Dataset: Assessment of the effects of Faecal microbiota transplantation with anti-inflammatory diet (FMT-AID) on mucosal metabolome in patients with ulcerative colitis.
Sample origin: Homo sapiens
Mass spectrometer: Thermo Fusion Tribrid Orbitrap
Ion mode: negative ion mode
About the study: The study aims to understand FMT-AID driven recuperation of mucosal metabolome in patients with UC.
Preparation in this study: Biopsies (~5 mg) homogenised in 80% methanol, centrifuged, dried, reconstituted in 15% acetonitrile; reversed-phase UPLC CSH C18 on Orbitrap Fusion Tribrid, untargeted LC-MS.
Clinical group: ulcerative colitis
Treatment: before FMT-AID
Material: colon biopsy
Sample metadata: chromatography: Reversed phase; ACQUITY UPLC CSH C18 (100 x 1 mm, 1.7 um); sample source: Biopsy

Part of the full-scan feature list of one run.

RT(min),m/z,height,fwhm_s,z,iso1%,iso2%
8.28,398.1067,7.6e4,5,-,-,-
8.28,371.0877,7.4e4,5,-,-,-
8.28,239.0537,3.9e4,17,-,-,-
8.28,487.2418,2.8e4,7,-,-,-
8.28,299.9946,2.7e4,7,-,-,-
8.28,195.0662,1.8e4,16,-,-,-
8.28,198.0408,1.7e4,12,-,-,-
8.31,297.1347,1.7e5,9,1,14,-
8.31,828.4011,4.5e4,10,1,38,-
8.31,118.9326,2.6e4,47,-,-,-
8.31,235.9954,2.3e4,12,-,-,-
8.31,270.9918,2.0e4,14,-,-,-
8.34,389.1248,6.2e4,7,-,-,-
8.34,207.9676,1.6e4,202,-,-,-
8.37,238.0722,7.6e4,9,-,-,-
8.37,589.3041,5.5e4,7,-,-,-
8.37,146.9232,4.9e4,7,-,-,-
8.37,221.0820,2.1e4,10,-,-,-
8.37,91.0052,1.5e4,28,-,-,-
8.37,313.9962,1.3e4,75,-,-,-
8.37,319.1303,1.1e4,7,-,-,-
8.40,359.1352,1.9e5,5,-,-,-
8.40,349.1063,1.1e5,5,-,-,-
8.40,313.1296,9.5e4,5,-,-,-
8.40,189.1132,7.4e4,14,-,-,-
8.40,194.9243,4.3e4,250,-,-,-
8.40,149.0606,3.7e4,12,-,-,-
8.40,301.0719,3.6e4,7,-,-,-
8.40,254.0672,2.8e4,7,-,-,-
8.43,593.3356,1.4e5,7,-,-,-
8.43,231.1239,7.9e4,10,-,-,-
8.43,226.0358,1.3e4,9,-,-,-
8.43,182.0094,1.1e4,49,-,-,-
8.46,193.0505,1.2e5,10,-,-,-
8.46,260.9166,4.0e4,250,-,-,-
8.46,343.0035,2.0e4,94,-,-,-
8.46,261.0366,1.4e4,19,-,-,-
8.46,153.0920,1.3e4,10,-,-,-
8.49,168.0301,1.0e5,10,-,-,-
8.49,277.0672,9.8e4,5,-,-,-
8.49,125.0970,8.1e4,5,-,-,-
8.51,243.1239,1.2e5,9,-,-,-
8.51,237.0769,4.1e4,9,-,-,-
8.51,237.1133,3.4e4,7,-,-,-
8.51,221.9867,3.0e4,82,-,-,-
8.51,211.0547,2.6e4,24,-,-,-
8.51,291.1464,1.5e4,12,-,-,-
8.54,171.1026,2.5e5,7,-,-,-
8.54,241.0732,9.8e4,5,-,-,-
8.54,213.0744,7.1e4,9,-,-,-
8.54,255.1141,4.3e4,10,-,-,-
8.54,183.0046,3.1e4,23,-,-,-
8.54,228.0097,2.8e4,7,-,-,-
8.54,203.1288,2.3e4,9,-,-,-
8.54,230.0646,2.2e4,7,-,-,-
8.54,337.1233,1.9e4,9,-,-,-
8.54,827.8556,1.5e4,10,-,-,-
8.54,167.1076,1.5e4,19,-,-,-
8.54,254.0131,1.2e4,49,-,-,-
8.57,359.1254,2.5e5,7,1,20,-
8.57,367.2132,9.4e4,7,-,-,-
8.57,256.0288,8.4e4,105,-,-,-
8.57,413.2188,7.1e4,5,-,-,-
8.57,211.0976,5.9e4,9,-,-,-
8.57,245.1396,5.2e4,10,-,-,-
8.57,317.1510,4.5e4,16,-,-,-
8.57,375.1667,2.9e4,9,-,-,-
8.57,203.0457,1.5e4,7,-,-,-
8.57,162.0196,1.4e4,80,-,-,-
8.57,452.2790,1.3e4,54,-,-,-
8.57,136.9644,1.2e4,167,-,-,-
8.57,244.9856,1.1e4,26,-,-,-
8.60,140.9860,7.8e4,242,-,-,-
8.60,148.9389,2.2e4,269,-,-,-
8.60,255.0879,2.2e4,7,-,-,-
8.60,388.1885,2.0e4,7,-,-,-
8.60,306.0770,1.6e4,85,-,-,-
8.60,167.0348,1.1e4,59,-,-,-
8.63,192.9288,1.2e5,256,-,-,-
8.63,182.0459,6.3e4,10,-,-,-
8.63,243.0433,3.5e4,7,-,-,-
8.63,135.8947,3.2e4,56,-,-,-
8.63,162.0560,2.6e4,7,-,-,-
8.63,153.0192,2.2e4,194,-,-,-
8.63,478.2947,2.0e4,87,-,-,-
8.63,295.1190,1.8e4,12,-,-,-
8.63,374.9070,1.5e4,64,-,-,-
8.63,132.9001,1.4e4,73,-,-,-
8.63,296.8907,1.2e4,14,-,-,-
8.66,185.0819,6.8e4,28,-,-,-
8.66,215.9218,4.2e4,78,-,-,-
8.66,177.0556,3.5e4,5,-,-,-
8.66,231.1602,3.3e4,10,-,-,-
8.66,275.1504,3.0e4,12,-,-,-
8.66,191.9187,2.8e4,75,-,-,-
8.66,115.9228,2.5e4,45,-,-,-
8.66,121.9045,1.4e4,36,-,-,-
8.66,185.9112,1.3e4,167,-,-,-
8.66,345.0191,1.2e4,33,-,-,-
8.66,299.0135,1.1e4,29,-,-,-
8.69,248.9607,1.6e5,231,-,-,-
8.69,316.9483,8.4e4,226,-,-,-
8.69,199.0975,7.1e4,10,-,-,-
8.69,360.2397,6.9e4,9,-,-,-
8.69,169.0141,3.6e4,117,-,-,-
8.69,241.0121,3.5e4,247,-,-,-
8.69,328.9041,3.5e4,250,-,-,-
8.69,222.0021,2.7e4,21,-,-,-
8.69,118.9326,2.6e4,71,-,-,-
8.69,229.1446,1.6e4,50,-,-,-
8.69,396.8916,1.5e4,210,-,-,-
8.69,436.2841,1.4e4,69,-,-,-
8.69,330.8997,1.3e4,78,-,-,-
8.69,271.1192,1.1e4,9,-,-,-
8.72,319.1666,1.1e5,9,1,15,-
8.72,405.1924,9.8e4,7,-,-,-
8.72,422.1827,3.5e4,7,-,-,-
8.72,395.1635,2.9e4,7,-,-,-
8.72,115.9234,2.4e4,10,-,-,-
8.72,452.9236,1.7e4,106,-,-,-
8.72,207.0299,1.5e4,28,-,-,-
8.72,452.1504,1.4e4,10,-,-,-
8.72,281.1034,1.4e4,19,-,-,-
8.72,205.0118,1.3e4,17,-,-,-
8.72,91.0052,1.3e4,38,-,-,-
8.72,347.0349,1.3e4,36,-,-,-
8.72,170.0458,1.0e4,16,-,-,-
8.74,694.1743,3.2e4,7,-,-,-
8.74,277.1085,2.8e4,9,-,-,-
8.74,384.9360,2.6e4,226,-,-,-
8.74,155.0712,2.3e4,17,-,-,-
8.74,134.0610,2.3e4,12,-,-,-
8.74,257.0492,1.7e4,68,-,-,-
8.77,152.0352,8.0e4,36,-,-,-
8.77,238.9318,4.2e4,68,-,-,-
8.77,306.9195,3.2e4,186,-,-,-
8.77,223.0285,2.1e4,17,-,-,-
8.77,283.1191,2.1e4,7,-,-,-
8.77,239.0926,1.8e4,24,-,-,-
8.77,329.1148,1.8e4,9,-,-,-
8.77,332.9223,1.7e4,112,-,-,-
8.77,322.8934,1.3e4,24,-,-,-
8.77,407.0075,1.1e4,23,-,-,-
8.77,400.9100,1.1e4,17,-,-,-
8.80,479.2659,2.3e5,7,1,25,-
8.80,159.1026,1.9e5,9,-,-,-
8.80,403.1769,1.7e5,5,-,-,-
8.80,420.1671,1.1e5,5,-,-,-
8.80,471.2121,1.0e5,7,-,-,-
8.80,104.9538,9.0e4,195,-,-,-
8.80,92.9279,7.3e4,31,-,-,-
8.80,258.1714,6.8e4,5,-,-,-
8.80,178.0509,6.0e4,12,-,-,-
8.80,94.9250,4.1e4,35,-,-,-
8.80,124.8945,1.9e4,204,-,-,-
8.80,170.9441,1.5e4,105,-,-,-
8.80,240.9289,1.4e4,186,-,-,-
8.80,134.9217,1.1e4,35,-,-,-
8.80,285.1347,1.0e4,28,-,-,-
8.83,313.1198,1.8e5,7,1,16,-
8.83,153.8685,5.8e4,45,-,-,-
8.83,155.8656,3.8e4,45,-,-,-
8.83,273.1346,1.4e4,36,-,-,-
8.83,189.1132,1.2e4,12,-,-,-
8.83,159.9468,1.1e4,75,-,-,-
8.86,253.1448,3.6e4,12,-,-,-
8.86,289.1561,2.0e4,9,-,-,-
8.86,257.1397,1.9e4,50,-,-,-
8.86,126.0031,1.7e4,17,-,-,-
8.86,185.9940,1.5e4,17,-,-,-
8.86,173.4681,1.3e4,21,-,-,-
8.86,290.0716,1.1e4,10,-,-,-
8.86,254.9059,1.0e4,7,-,-,-
8.89,102.9567,2.4e5,214,-,-,-
8.89,128.0353,2.2e5,43,-,-,-
8.89,243.0625,2.0e5,33,1,8,-
8.89,215.0329,1.9e5,23,-,-,-
8.89,135.0311,1.5e5,47,-,-,-
8.89,279.0393,1.4e5,26,1,9,29
8.89,181.0717,1.4e5,172,-,-,-
8.89,179.0561,1.1e5,37,-,-,-
8.89,267.0739,1.0e5,31,-,-,-
8.89,158.8467,7.9e4,23,-,-,-
8.89,205.8397,7.1e4,21,-,-,-
8.89,207.8368,7.0e4,19,-,-,-
8.89,151.0260,6.0e4,43,-,-,-
8.89,217.0299,5.8e4,24,-,-,-
8.89,122.8941,5.2e4,30,-,-,-
8.89,201.8892,4.7e4,30,-,-,-
8.89,269.8382,4.5e4,26,-,-,-
8.89,271.8352,4.3e4,28,-,-,-
8.89,145.0618,4.1e4,31,-,-,-
8.89,256.0596,3.9e4,26,-,-,-
8.89,233.8612,3.9e4,35,-,-,-
8.89,215.8686,3.7e4,26,-,-,-
8.89,166.8331,3.7e4,28,-,-,-
8.89,316.8749,3.4e4,31,-,-,-
8.89,203.8863,3.1e4,31,-,-,-
8.89,197.8898,2.9e4,33,-,-,-
8.89,171.0429,2.9e4,17,-,-,-
8.89,235.8583,2.8e4,30,-,-,-
8.89,152.0022,2.8e4,45,-,-,-
8.89,161.8424,2.8e4,23,-,-,-
8.89,191.9948,2.8e4,24,-,-,-
8.89,136.8630,2.7e4,35,-,-,-
8.89,243.8901,2.6e4,37,-,-,-
8.89,181.9660,2.5e4,17,-,-,-
8.89,214.0487,2.5e4,40,-,-,-
8.89,379.1883,2.4e4,9,-,-,-
8.89,148.9496,2.4e4,226,-,-,-
8.89,196.0227,2.2e4,44,-,-,-
8.89,290.0886,2.2e4,37,-,-,-
8.89,125.8731,2.1e4,43,-,-,-
8.89,199.0378,2.1e4,40,-,-,-
8.89,279.8669,2.0e4,31,-,-,-
8.89,209.8339,2.0e4,24,-,-,-
8.89,266.0885,1.9e4,26,-,-,-
8.89,118.0508,1.7e4,50,-,-,-
8.89,281.8640,1.7e4,33,-,-,-
8.89,258.0567,1.5e4,12,-,-,-
8.89,178.0145,1.4e4,84,-,-,-
8.89,208.9851,1.3e4,17,-,-,-
8.89,303.0506,1.3e4,10,-,-,-
8.89,115.0037,1.3e4,31,-,-,-
8.89,112.9878,1.3e4,19,-,-,-
8.92,195.8109,2.1e5,26,-,-,-
8.92,199.8050,1.3e5,26,-,-,-
8.92,255.8224,1.1e5,31,-,-,-
8.92,257.8195,9.9e4,38,-,-,-
8.92,293.1610,5.8e4,10,-,-,-
8.92,189.8581,5.6e4,30,-,-,-
8.92,257.1662,4.3e4,10,-,-,-
8.92,259.8165,3.5e4,38,-,-,-
8.92,265.1085,3.0e4,9,-,-,-
8.92,201.8021,2.6e4,19,-,-,-
8.92,183.8483,2.3e4,24,-,-,-
8.92,264.9347,2.3e4,87,-,-,-
8.92,191.8604,2.2e4,31,-,-,-
8.92,384.8628,1.9e4,35,-,-,-
8.92,161.8756,1.8e4,24,-,-,-
8.92,193.8575,1.8e4,37,-,-,-
8.92,297.0832,1.7e4,31,-,-,-
8.92,272.9586,1.7e4,24,-,-,-
8.92,302.1015,1.7e4,10,-,-,-
8.92,245.1760,1.4e4,21,-,-,-
8.92,146.9829,1.4e4,26,-,-,-
8.92,269.9380,1.3e4,24,-,-,-
8.92,193.8157,1.3e4,10,-,-,-
8.92,283.0787,1.3e4,12,-,-,-
8.92,136.8943,1.2e4,91,-,-,-
8.92,216.9373,1.1e4,23,-,-,-
8.95,407.2083,6.6e4,12,-,-,-
8.95,185.1183,5.0e4,10,-,-,-
8.95,708.1906,4.8e4,12,1,36,-
8.95,177.0403,1.5e4,31,-,-,-
8.95,273.8322,1.4e4,23,-,-,-
8.95,137.0355,1.1e4,12,-,-,-
8.98,128.8780,1.9e5,28,-,-,-
8.98,136.9097,1.6e5,30,-,-,-
8.98,182.8967,9.5e4,30,-,-,-
8.98,128.9595,9.0e4,125,-,-,-
8.98,187.8610,8.8e4,40,-,-,-
8.98,173.8943,8.3e4,28,-,-,-
8.98,306.0584,4.9e4,43,-,-,-
8.98,175.8913,4.9e4,30,-,-,-
8.98,138.9068,4.7e4,30,-,-,-
8.98,141.8680,4.5e4,28,-,-,-
8.98,174.8649,4.4e4,30,-,-,-
8.98,159.8786,3.2e4,30,-,-,-
8.98,130.8751,3.0e4,38,-,-,-
8.98,92.9199,3.0e4,30,-,-,-
8.98,157.8629,2.9e4,35,-,-,-
8.98,207.9187,2.8e4,47,-,-,-
8.98,143.8651,2.5e4,40,-,-,-
8.98,173.1044,2.4e4,44,-,-,-
8.98,168.8754,2.0e4,28,-,-,-
8.98,342.8780,1.9e4,40,-,-,-
8.98,104.0352,1.9e4,21,-,-,-
8.98,178.9203,1.8e4,21,-,-,-
8.98,387.1152,1.7e4,42,-,-,-
8.98,178.9043,1.7e4,30,-,-,-
8.98,124.8911,1.7e4,24,-,-,-
8.98,124.8856,1.6e4,21,-,-,-
8.98,326.8305,1.6e4,23,-,-,-
8.98,345.2287,1.6e4,24,-,-,-
8.98,185.8454,1.4e4,14,-,-,-
8.98,512.2047,1.4e4,12,-,-,-
8.98,199.8869,1.3e4,10,-,-,-
8.98,145.9416,1.2e4,43,-,-,-
8.98,250.8843,1.1e4,9,-,-,-
8.98,182.0127,1.1e4,9,-,-,-
9.01,223.0978,1.5e5,7,-,-,-
9.01,329.1910,1.1e5,7,-,-,-
9.01,146.0458,9.6e4,47,-,-,-
9.01,102.9488,8.5e4,45,-,-,-
9.01,326.9039,7.5e4,52,-,-,-
9.01,259.1819,7.4e4,9,-,-,-
9.01,405.1927,6.6e4,7,-,-,-
9.01,248.8874,3.9e4,30,-,-,-
9.01,309.1707,3.3e4,7,-,-,-
9.01,291.1719,2.6e4,7,-,-,-
9.01,144.9432,1.8e4,37,-,-,-
9.01,196.0615,1.5e4,23,-,-,-
9.03,381.2038,3.5e4,10,-,-,-
9.03,116.9303,3.1e4,36,-,-,-
9.03,341.1149,2.6e4,10,-,-,-
9.03,302.1978,2.0e4,7,-,-,-
9.03,197.1183,1.5e4,19,-,-,-
9.06,581.2183,2.1e5,7,1,37,-
9.06,346.2353,1.8e5,7,-,-,-
9.06,363.2256,1.1e5,5,-,-,-
9.06,213.1133,4.1e4,23,-,-,-
9.06,287.1505,3.9e4,9,-,-,-
9.06,225.1133,2.4e4,23,-,-,-
9.06,183.1026,2.1e4,19,-,-,-
9.06,299.0315,2.0e4,17,-,-,-
9.06,188.9028,1.2e4,49,-,-,-
9.06,191.9296,1.2e4,28,-,-,-
9.09,253.1085,1.3e5,7,-,-,-
9.09,154.9905,1.2e5,9,-,-,-
9.09,240.0516,1.2e5,12,1,12,-
9.09,272.1871,1.1e5,5,-,-,-
9.09,209.0820,5.4e4,9,-,-,-
9.09,156.9875,3.6e4,7,-,-,-
9.09,136.8631,2.7e4,19,-,-,-
9.09,166.0509,2.3e4,16,-,-,-
9.09,273.0807,1.7e4,84,-,-,-
9.09,147.0297,1.5e4,145,-,-,-
9.09,301.1661,1.5e4,14,-,-,-
9.09,196.8850,1.2e4,24,-,-,-
9.12,251.1291,8.4e4,9,-,-,-
9.12,417.2138,5.4e4,9,-,-,-
9.12,283.1555,4.4e4,14,-,-,-
9.15,352.0251,1.7e5,7,-,-,-
9.15,215.0515,8.7e4,9,-,-,-
9.15,208.0616,5.9e4,7,-,-,-
9.15,223.1341,5.3e4,7,-,-,-
9.15,676.1642,4.3e4,23,1,42,-
9.15,179.0713,3.5e4,9,-,-,-
9.15,394.8914,3.3e4,247,-,-,-
9.15,662.1847,3.2e4,9,-,-,-
9.15,102.9335,2.2e4,247,-,-,-
9.15,344.1576,1.7e4,52,-,-,-
9.15,130.0590,1.2e4,7,-,-,-
9.15,182.8999,1.1e4,108,-,-,-
9.18,293.0499,2.3e5,7,-,-,-
9.18,401.0885,9.2e4,7,-,-,-
9.18,235.0978,3.3e4,9,-,-,-
9.18,343.2131,3.3e4,14,-,-,-
9.18,164.0716,2.5e4,33,-,-,-
9.18,403.2345,2.2e4,9,-,-,-
9.18,410.8656,1.8e4,49,-,-,-
9.18,197.0431,1.7e4,64,-,-,-
9.21,247.0441,2.0e5,7,-,-,-
9.21,173.1183,1.2e5,9,-,-,-
9.21,502.0153,6.3e4,9,-,-,-
9.21,146.9233,5.2e4,80,-,-,-
9.21,325.1664,5.0e4,17,-,-,-
9.21,267.0878,3.1e4,10,-,-,-
9.21,316.2134,3.0e4,21,-,-,-
9.21,283.0210,2.8e4,9,-,-,-
9.21,148.9187,2.1e4,263,-,-,-
9.21,197.0202,2.0e4,9,-,-,-
9.21,224.0567,1.7e4,9,-,-,-
9.21,88.0403,1.4e4,80,-,-,-
9.21,214.0333,1.3e4,31,-,-,-
9.21,168.0431,1.3e4,21,-,-,-
9.21,162.9823,1.1e4,19,-,-,-
9.24,289.0685,1.1e5,35,-,-,-
9.24,199.1340,8.7e4,7,-,-,-
9.24,225.1498,7.8e4,7,-,-,-
9.24,237.1137,7.6e4,10,-,-,-
9.24,462.3001,7.0e4,49,1,29,-
9.24,327.1357,5.2e4,10,-,-,-
9.24,211.1340,4.1e4,9,-,-,-
9.24,259.1917,3.2e4,12,-,-,-
9.24,357.1925,1.5e4,37,-,-,-
9.27,278.1532,2.1e5,5,-,-,-
9.27,129.0557,1.6e5,154,-,-,-
9.27,289.1062,1.4e5,5,-,-,-
9.27,169.0870,1.1e5,16,-,-,-
9.27,241.1448,8.3e4,12,-,-,-
9.27,378.1678,4.5e4,14,-,-,-
9.27,297.1707,2.7e4,23,-,-,-
9.27,365.1975,1.6e4,7,-,-,-
9.27,195.0663,1.5e4,17,-,-,-
9.27,315.1818,1.3e4,10,-,-,-
9.27,125.0971,1.3e4,10,-,-,-
9.27,114.0560,1.1e4,14,-,-,-
9.30,187.1340,2.1e5,7,1,8,-
9.30,227.1290,1.4e5,10,-,-,-
9.30,431.2295,1.2e5,7,-,-,-
9.30,399.2032,1.2e5,7,-,-,-
9.30,367.2133,8.4e4,9,-,-,-
9.30,221.1184,6.9e4,10,-,-,-
9.30,345.2289,6.3e4,7,-,-,-
9.30,369.2289,4.9e4,14,-,-,-
9.30,371.1255,3.4e4,9,-,-,-
9.30,115.9226,3.2e4,19,-,-,-
9.30,353.1989,2.8e4,19,-,-,-
